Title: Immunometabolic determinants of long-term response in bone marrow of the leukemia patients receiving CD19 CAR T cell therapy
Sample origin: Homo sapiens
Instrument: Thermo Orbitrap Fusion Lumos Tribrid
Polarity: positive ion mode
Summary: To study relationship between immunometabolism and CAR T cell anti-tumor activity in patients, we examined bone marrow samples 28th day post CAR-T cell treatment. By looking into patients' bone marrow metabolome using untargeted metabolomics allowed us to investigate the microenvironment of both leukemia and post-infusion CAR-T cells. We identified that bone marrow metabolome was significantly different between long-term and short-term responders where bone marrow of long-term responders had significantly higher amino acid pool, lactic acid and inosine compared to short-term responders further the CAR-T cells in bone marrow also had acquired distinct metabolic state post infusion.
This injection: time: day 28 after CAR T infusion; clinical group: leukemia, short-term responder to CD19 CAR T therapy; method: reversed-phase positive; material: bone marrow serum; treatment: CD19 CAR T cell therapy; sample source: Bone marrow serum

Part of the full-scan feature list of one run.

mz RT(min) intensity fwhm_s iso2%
448.254 11.45 1.6e6 17 -
519.403 11.45 1.6e6 7 -
383.168 11.45 1.5e6 4 -
334.223 11.45 1.5e6 20 -
304.176 11.45 1.5e6 32 -
610.504 11.45 1.4e6 9 -
462.270 11.45 1.4e6 24 -
339.181 11.45 1.4e6 6 -
726.361 11.45 1.3e6 2 -
477.393 11.45 1.3e6 5 -
541.386 11.45 1.3e6 3 -
488.322 11.45 1.3e6 12 -
505.425 11.45 1.1e6 6 -
165.114 11.45 1.1e6 7 -
558.473 11.45 1.1e6 4 -
520.312 11.45 1.1e6 23 -
444.259 11.45 1.0e6 25 -
416.228 11.45 9.9e5 18 -
472.291 11.45 9.7e5 18 -
467.225 11.45 9.5e5 14 -
619.490 11.45 9.3e5 6 -
406.280 11.45 9.2e5 21 -
346.186 11.45 9.0e5 11 -
753.746 11.45 9.0e5 3 -
207.174 11.45 8.8e5 3 -
559.397 11.45 8.6e5 4 -
516.317 11.45 8.4e5 30 -
631.455 11.45 8.2e5 7 -
367.210 11.45 8.2e5 19 -
422.275 11.45 8.2e5 11 -
280.154 11.45 8.1e5 3 -
428.264 11.45 8.1e5 11 -
439.194 11.45 8.0e5 19 -
125.090 11.45 7.9e5 4 -
432.223 11.45 7.6e5 5 -
447.277 11.45 7.6e5 5 -
353.194 11.45 7.5e5 15 -
413.216 11.45 6.9e5 11 -
477.287 11.45 6.9e5 4 -
530.296 11.45 6.5e5 13 -
